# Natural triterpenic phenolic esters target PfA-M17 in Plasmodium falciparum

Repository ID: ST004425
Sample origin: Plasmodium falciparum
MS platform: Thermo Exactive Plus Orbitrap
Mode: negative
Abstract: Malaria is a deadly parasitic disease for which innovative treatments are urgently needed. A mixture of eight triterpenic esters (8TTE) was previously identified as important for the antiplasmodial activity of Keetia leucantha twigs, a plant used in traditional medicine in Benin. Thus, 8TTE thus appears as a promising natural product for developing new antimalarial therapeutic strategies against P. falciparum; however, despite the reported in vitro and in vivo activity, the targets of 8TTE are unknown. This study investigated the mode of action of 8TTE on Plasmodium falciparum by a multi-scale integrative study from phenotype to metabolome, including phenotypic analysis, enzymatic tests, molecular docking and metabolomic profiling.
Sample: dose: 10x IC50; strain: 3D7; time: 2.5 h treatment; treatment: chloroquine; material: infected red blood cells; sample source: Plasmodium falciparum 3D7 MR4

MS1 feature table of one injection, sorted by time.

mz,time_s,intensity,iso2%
414.248,1192,3.6e5,-
605.451,1192,3.3e5,-
320.222,1192,2.7e6,-
295.238,1192,2.0e6,-
388.269,1192,1.2e6,-
578.414,1192,8.7e5,-
321.217,1192,7.3e5,-
403.271,1192,5.1e5,-
622.477,1192,4.6e5,-
372.229,1192,4.0e5,-
546.425,1192,3.9e5,-
424.305,1192,3.6e5,-
387.240,1193,3.1e6,30
306.206,1193,2.7e6,-
277.143,1193,2.7e6,-
427.315,1193,2.4e6,-
307.201,1193,5.9e5,-
383.326,1194,1.4e6,-
385.305,1194,1.7e6,-
378.227,1195,1.8e6,-
336.253,1195,1.7e6,-
318.206,1195,1.4e6,-
392.243,1195,2.4e6,-
332.222,1195,1.6e6,-
343.238,1195,1.1e6,-
356.279,1195,1.1e6,-
410.272,1195,4.3e5,-
251.164,1195,3.1e5,-
297.217,1196,3.3e6,-
293.175,1196,5.0e5,-
385.342,1196,3.4e5,-
484.373,1196,1.4e6,-
386.289,1197,2.9e6,-
348.216,1197,1.2e6,-
319.214,1197,1.1e6,-
263.164,1197,6.0e5,-
373.261,1197,4.7e5,-
359.209,1197,4.6e5,-
321.211,1197,3.8e5,-
281.174,1197,3.1e5,-
408.274,1197,2.2e6,-
250.144,1197,5.1e5,-
375.240,1197,3.3e5,-
302.232,1198,1.8e6,-
301.212,1198,3.6e5,-
441.295,1199,1.8e6,-
399.248,1199,1.4e6,-
338.305,1199,3.8e5,-
254.211,1199,1.7e6,-
274.201,1199,6.2e5,-
402.263,1199,4.9e5,-
426.296,1199,4.4e5,-
336.193,1199,3.6e5,-
650.508,1199,3.3e5,-
638.508,1199,3.1e5,-
527.431,1200,2.3e6,-
548.441,1200,1.7e6,-
299.188,1200,1.5e6,31
490.363,1200,1.3e6,-
333.193,1200,1.0e6,-
289.212,1200,7.9e5,-
451.279,1200,7.2e5,-
524.368,1200,6.7e5,-
360.274,1200,4.3e5,-
390.246,1200,3.7e5,-
340.267,1200,3.5e5,-
343.223,1200,3.2e5,-
335.191,1200,3.1e5,-
425.336,1200,2.6e6,-
582.446,1200,1.3e6,-
387.248,1200,5.7e5,-
689.555,1200,5.3e5,-
366.274,1200,4.2e5,-
673.524,1200,4.1e5,-
346.239,1200,4.1e5,-
494.394,1200,3.1e5,-
635.545,1201,7.2e5,-
669.550,1201,4.9e5,-
441.368,1201,7.2e5,-
584.462,1202,5.7e5,-
550.456,1202,5.3e5,-
437.264,1202,5.0e5,-
592.539,1202,3.5e5,-
252.159,1202,2.0e6,-
403.235,1202,8.0e5,-
393.347,1202,7.4e5,-
496.410,1202,5.7e5,-
326.246,1202,5.2e5,-
492.378,1202,4.5e5,-
637.561,1202,3.8e5,-
364.259,1202,3.5e5,-
301.204,1203,1.6e6,-
378.263,1203,1.3e6,-
671.566,1203,6.4e5,-
407.326,1203,6.4e5,-
333.230,1203,6.2e5,-
313.164,1203,3.8e5,-
523.409,1203,3.7e5,-
545.441,1203,3.7e5,-
413.373,1203,3.2e5,-
319.238,1203,3.1e5,-
335.269,1204,2.8e6,-
449.300,1204,1.7e6,-
297.253,1204,1.6e6,-
455.311,1204,1.3e6,-
423.285,1204,1.3e6,-
345.238,1204,1.1e6,-
304.167,1204,9.4e5,-
407.253,1204,8.2e5,-
375.248,1204,7.9e5,-
495.342,1204,7.6e5,-
391.259,1204,7.5e5,-
470.394,1204,5.1e5,-
424.269,1204,4.8e5,-
303.201,1204,4.7e5,-
640.524,1204,4.3e5,-
432.285,1204,4.2e5,-
272.149,1204,4.1e5,-
553.420,1204,3.9e5,-
594.409,1204,3.4e5,-
278.211,1204,3.3e5,-
445.290,1204,3.1e5,-
569.451,1204,3.1e5,-
288.217,1204,1.9e6,-
526.384,1204,1.2e6,-
344.198,1204,6.7e5,-
431.289,1204,6.1e5,-
579.446,1204,5.3e5,-
269.211,1204,4.7e5,-
495.305,1204,4.2e5,-
441.404,1204,4.0e5,-
374.253,1204,3.9e5,-
304.190,1204,3.7e5,-
548.404,1204,3.4e5,-
544.430,1204,3.3e5,-
364.211,1204,3.2e5,-
341.195,1204,3.1e5,-
417.259,1204,3.1e5,-
264.196,1205,3.8e6,-
320.198,1205,1.0e6,-
389.264,1205,9.2e5,-
493.326,1205,7.2e5,-
450.345,1205,6.2e5,-
322.196,1205,3.6e5,-
535.373,1205,3.6e5,-
276.195,1205,4.5e5,-
491.347,1205,3.6e5,-
358.258,1206,3.4e6,-
465.367,1206,2.1e6,-
372.285,1206,1.6e6,-
474.389,1206,1.2e6,-
326.196,1206,9.6e5,-
511.373,1206,7.8e5,-
433.269,1206,6.1e5,-
564.435,1206,4.9e5,-
562.420,1206,4.9e5,-
321.253,1206,4.8e5,-
415.352,1206,4.4e5,-
402.248,1206,4.3e5,-
351.300,1206,3.9e5,-
483.305,1206,3.4e5,-
262.180,1206,2.3e6,-
479.383,1206,2.2e6,-
453.331,1206,1.6e6,-
298.237,1206,6.2e5,-
430.279,1206,5.5e5,-
413.336,1206,3.5e5,-
258.196,1207,8.7e5,-
327.263,1207,5.1e5,-
287.233,1207,4.3e5,-
648.493,1207,3.2e5,-
365.279,1208,3.6e6,-
401.256,1208,1.4e6,35
358.269,1208,1.2e6,-
349.284,1208,4.4e5,-
361.269,1208,2.7e6,-
461.300,1208,1.2e6,-
592.430,1208,6.9e5,-
439.352,1209,8.6e5,-
301.248,1209,8.3e5,-
316.248,1209,4.1e5,-
398.216,1209,3.7e5,-
313.212,1209,1.5e6,-
373.232,1209,1.3e6,-
465.295,1209,1.3e6,-
430.326,1209,8.1e5,-
261.196,1209,7.3e5,-
297.206,1209,5.2e5,-
445.351,1209,4.0e5,-
352.262,1209,3.4e5,-
656.556,1209,3.4e5,-
452.319,1209,3.3e5,-
296.222,1210,2.0e6,-
346.237,1210,1.2e6,-
265.191,1210,7.7e5,-
723.597,1210,3.3e5,-
415.316,1210,2.7e6,-
654.540,1210,1.2e6,-
355.295,1210,1.1e6,-
361.248,1210,1.1e6,-
433.343,1210,8.6e5,-
350.280,1210,7.5e5,-
251.175,1210,7.5e5,-
268.227,1210,5.5e5,-
567.435,1210,5.3e5,-
323.269,1210,4.6e5,-
345.274,1210,3.8e5,-
469.290,1210,3.7e5,-
460.329,1210,3.3e5,-
482.329,1210,3.3e5,-
428.299,1210,3.2e5,-
443.347,1210,3.2e5,-
371.290,1211,3.9e6,-
318.183,1211,3.0e6,31
509.357,1211,2.3e6,-
453.295,1211,1.8e6,-
378.263,1211,1.5e6,15
338.269,1211,1.5e6,-
328.247,1211,1.5e6,-
434.289,1211,1.2e6,-
484.373,1211,1.2e6,-
386.289,1211,1.1e6,-
429.367,1211,7.8e5,-
455.420,1211,7.4e5,-
311.269,1211,7.2e5,-
424.352,1211,6.6e5,-
255.207,1211,6.1e5,-
424.305,1211,5.7e5,-
447.334,1211,5.7e5,-
417.274,1211,5.5e5,-
447.285,1211,5.3e5,-
400.232,1211,5.1e5,-
427.352,1211,4.9e5,-
329.279,1211,4.6e5,-
346.275,1211,4.6e5,-
609.518,1211,4.5e5,-
307.201,1211,4.4e5,-
286.237,1211,4.2e5,-
497.394,1211,4.0e5,-
362.232,1211,3.9e5,-
438.284,1211,3.6e5,-
301.256,1211,3.5e5,-
638.508,1211,3.3e5,-
525.388,1211,3.2e5,-
554.524,1211,1.9e6,-
405.274,1211,1.7e6,-
503.393,1211,3.9e5,-
466.298,1211,3.3e5,-
567.471,1211,3.2e5,-
380.242,1212,1.5e6,-
398.289,1212,8.9e5,-
339.300,1212,7.6e5,-
482.358,1212,6.6e5,-
457.326,1212,5.9e5,-
464.299,1212,5.6e5,-
479.347,1212,3.9e5,-
467.383,1212,3.4e5,-
334.285,1213,3.8e6,-
405.251,1213,9.9e5,-
368.290,1213,4.6e5,-
422.337,1213,4.3e5,-
407.248,1213,3.2e5,-
465.367,1213,3.6e6,-
429.295,1213,3.3e6,-
435.284,1213,2.5e6,-
412.288,1213,2.1e6,-
412.268,1213,1.8e6,-
390.264,1213,1.3e6,-
330.263,1213,7.0e5,-
380.326,1213,6.0e5,-
328.228,1213,4.1e5,-
636.493,1213,3.5e5,-
268.154,1213,3.4e5,-
360.273,1213,3.3e5,-
549.425,1213,3.1e5,-
401.300,1214,2.9e6,-
553.420,1214,2.7e6,-
622.477,1214,1.4e6,-
473.276,1214,1.1e6,-
277.227,1214,8.7e5,-
515.331,1214,6.5e5,-
320.306,1214,5.8e5,-
375.234,1214,5.7e5,-
447.321,1214,5.6e5,-
596.425,1214,5.4e5,-
331.226,1214,4.4e5,-
408.310,1214,3.8e5,-
307.238,1214,3.8e5,-
555.435,1214,3.5e5,-
638.471,1214,3.3e5,-
491.287,1214,3.1e5,-
408.274,1214,2.7e6,-
640.487,1214,1.6e6,-
376.230,1214,1.3e6,-
605.498,1214,1.1e6,-
497.321,1214,7.0e5,-
493.362,1214,6.9e5,-
565.420,1214,4.1e5,-
541.419,1214,3.9e5,-
593.524,1214,3.7e5,-
475.273,1214,3.5e5,-
533.430,1215,3.8e6,-
341.279,1215,1.3e6,-
580.467,1215,1.2e6,-
708.513,1215,6.7e5,-
551.477,1215,3.6e5,-
861.627,1215,3.3e5,-
499.373,1215,3.1e5,-
570.446,1215,2.4e6,-
375.263,1215,2.4e6,12
422.289,1215,2.2e6,-
302.188,1215,1.5e6,32
345.230,1215,1.5e6,-
347.232,1215,1.3e6,-
310.237,1215,9.1e5,-
582.446,1215,8.2e5,-
347.227,1215,5.8e5,-
496.399,1215,5.5e5,-
362.252,1215,5.3e5,-
459.367,1215,4.2e5,-
674.508,1215,4.1e5,-
384.285,1215,3.6e5,-
481.399,1215,3.3e5,-
371.253,1216,3.0e6,28
387.285,1216,2.0e6,-
313.248,1216,1.8e6,-
437.300,1216,1.7e6,-
624.493,1216,1.7e6,-
410.253,1216,1.2e6,-
386.301,1216,9.9e5,-
410.289,1216,6.5e5,-
444.306,1216,5.8e5,-
356.279,1216,5.8e5,-
360.252,1216,5.5e5,-
424.341,1216,4.6e5,-
442.298,1216,3.2e5,-
350.232,1217,3.1e6,-
346.201,1217,1.9e6,-
469.326,1217,1.5e6,-
401.264,1217,7.9e5,-
439.271,1217,6.4e5,-
443.310,1217,6.2e5,-
469.435,1217,5.6e5,-
385.342,1217,5.0e5,-
337.206,1217,4.8e5,-
374.304,1217,3.8e5,-
630.446,1217,3.1e5,-
389.264,1217,8.7e5,-
580.430,1217,8.4e5,-
272.222,1217,6.6e5,-
471.305,1217,4.0e5,-
416.274,1217,3.4e5,-
334.237,1218,2.1e6,-
329.243,1218,1.3e6,-
410.300,1218,8.0e5,-
391.272,1218,6.2e5,-
326.305,1219,2.7e6,-
416.263,1219,1.4e6,-
383.326,1219,6.1e5,-
277.179,1219,3.3e5,-
407.266,1219,3.2e5,-
619.433,1219,1.0e6,-
421.269,1220,1.1e6,-
433.245,1220,7.1e5,-
443.383,1220,6.6e5,-
416.300,1220,5.3e5,-
302.232,1220,3.5e6,-
349.248,1220,2.4e6,-
370.269,1220,4.7e5,-
468.367,1220,4.6e5,-
539.440,1220,4.2e5,-
321.225,1220,3.3e5,-
320.180,1220,3.1e5,-
333.230,1221,2.5e6,-
466.363,1221,1.2e6,-
267.206,1221,9.6e5,-
335.227,1221,8.8e5,-
483.414,1221,4.9e5,-
368.198,1221,4.2e5,-
424.288,1221,3.5e5,-
340.211,1222,2.3e6,-
461.300,1222,1.6e6,-
250.180,1222,9.4e5,-
331.259,1222,4.5e5,-
525.425,1222,4.0e5,-
428.319,1222,3.9e5,-
420.274,1222,3.9e5,-
455.383,1222,3.5e5,-
397.342,1222,3.3e5,-
375.240,1222,9.5e5,-
524.404,1222,3.6e5,-
465.295,1223,1.4e6,-
568.539,1223,1.1e6,-
279.243,1223,1.0e6,-
308.222,1223,1.4e6,-
381.310,1223,4.6e5,-
442.327,1223,4.5e5,-
269.211,1223,4.4e5,-
566.414,1223,3.5e5,-
437.336,1224,1.7e6,-
